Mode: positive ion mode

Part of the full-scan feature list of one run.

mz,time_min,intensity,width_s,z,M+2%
111.528,11.07,2.0e1,4,-,-
144.987,11.07,1.4e1,3,-,-
281.080,11.07,9.1e0,6,-,-
559.148,11.08,2.8e1,4,-,-
100.014,11.08,1.1e1,13,-,-
223.979,11.08,9.1e0,3,-,-
154.995,11.09,2.1e1,4,-,-
241.199,11.09,1.0e1,3,-,-
561.140,11.10,2.8e1,7,-,-
112.969,11.12,1.2e1,5,-,-
488.226,11.13,2.9e1,8,-,-
141.961,11.14,3.5e1,5,-,-
169.979,11.14,1.0e1,5,-,-
158.000,11.16,2.3e1,6,-,-
302.964,11.16,1.1e1,4,-,-
117.966,11.16,1.0e1,5,-,-
469.107,11.17,1.3e1,4,-,-
558.137,11.18,4.1e1,6,-,-
137.978,11.18,1.0e1,4,-,-
337.261,11.19,5.2e1,4,-,-
469.213,11.19,4.3e1,9,-,-
982.469,11.19,2.5e1,6,-,-
130.014,11.19,1.5e1,6,-,-
534.184,11.19,1.0e1,7,-,-
141.000,11.20,1.8e1,4,-,-
100.019,11.20,1.3e1,7,-,-
1010.394,11.20,1.1e1,7,-,-
480.277,11.21,3.3e1,8,-,-
560.140,11.21,1.1e1,2,-,-
500.248,11.22,2.0e1,5,-,-
1014.972,11.22,1.8e1,5,-,-
130.967,11.23,2.3e1,3,-,-
473.137,11.23,9.1e0,3,-,-
143.964,11.24,2.3e1,3,-,-
287.620,11.24,1.9e1,6,-,-
140.995,11.24,1.5e1,7,-,-
413.196,11.24,1.1e1,5,-,-
542.295,11.25,5.6e1,7,-,-
452.222,11.25,4.7e1,8,-,-
633.157,11.25,4.4e1,6,-,-
112.521,11.25,1.2e1,9,-,-
452.212,11.26,5.8e1,6,-,-
619.214,11.26,2.0e1,7,-,-
635.166,11.26,4.7e1,6,-,-
110.023,11.26,3.4e1,26,-,-
620.230,11.26,1.6e1,5,-,-
1353.319,11.26,1.0e1,5,-,-
337.260,11.27,4.4e1,4,-,-
596.271,11.27,2.8e1,4,-,-
601.235,11.28,3.7e1,4,-,-
111.524,11.28,2.4e1,14,-,-
241.883,11.29,1.4e1,6,-,-
1357.625,11.29,9.1e0,4,-,-
580.253,11.30,5.5e1,6,-,-
412.195,11.30,2.8e1,6,-,-
596.279,11.30,2.6e1,5,-,-
128.955,11.30,2.3e1,5,-,-
533.320,11.30,1.1e1,4,-,-
145.951,11.31,1.9e1,2,-,-
288.621,11.31,1.4e1,9,-,-
337.255,11.31,2.9e1,5,-,-
561.246,11.32,4.2e1,3,-,-
560.340,11.32,2.1e1,4,-,-
539.267,11.32,1.5e1,3,-,-
497.280,11.33,6.5e1,8,-,-
111.527,11.33,2.6e1,7,-,-
158.006,11.33,1.9e1,5,-,-
261.217,11.34,4.5e1,8,-,-
532.312,11.34,3.4e1,9,-,-
139.988,11.35,2.8e1,5,-,-
580.243,11.36,6.0e1,3,-,-
633.167,11.36,3.5e1,5,-,-
140.999,11.36,1.7e1,6,-,-
603.198,11.36,1.2e1,3,-,-
117.967,11.36,1.2e1,5,-,-
159.966,11.36,9.1e0,4,-,-
635.159,11.37,4.7e1,4,1,-
632.147,11.37,2.2e1,4,-,-
601.238,11.38,3.3e1,3,-,-
115.968,11.40,1.9e1,10,-,-
229.039,11.40,1.2e1,4,-,-
113.020,11.41,1.4e1,3,-,-
471.224,11.42,1.7e1,4,-,-
431.167,11.42,9.1e0,3,-,-
141.961,11.42,3.2e1,13,-,-
184.984,11.42,2.2e1,6,-,-
568.154,11.42,9.5e0,4,-,-
527.204,11.43,6.4e1,3,1,-
261.213,11.43,2.5e1,3,-,-
482.301,11.43,1.9e1,3,-,-
165.990,11.43,8.1e0,9,-,-
559.142,11.44,2.3e1,5,-,-
982.477,11.44,1.8e1,7,-,-
247.051,11.44,8.1e0,4,-,-
529.223,11.45,4.8e1,5,-,-
460.262,11.46,2.8e1,8,-,-
560.146,11.46,2.0e1,6,-,-
490.240,11.46,1.6e1,4,-,-
505.228,11.47,3.9e1,3,-,-
101.081,11.48,1.1e1,14,-,-
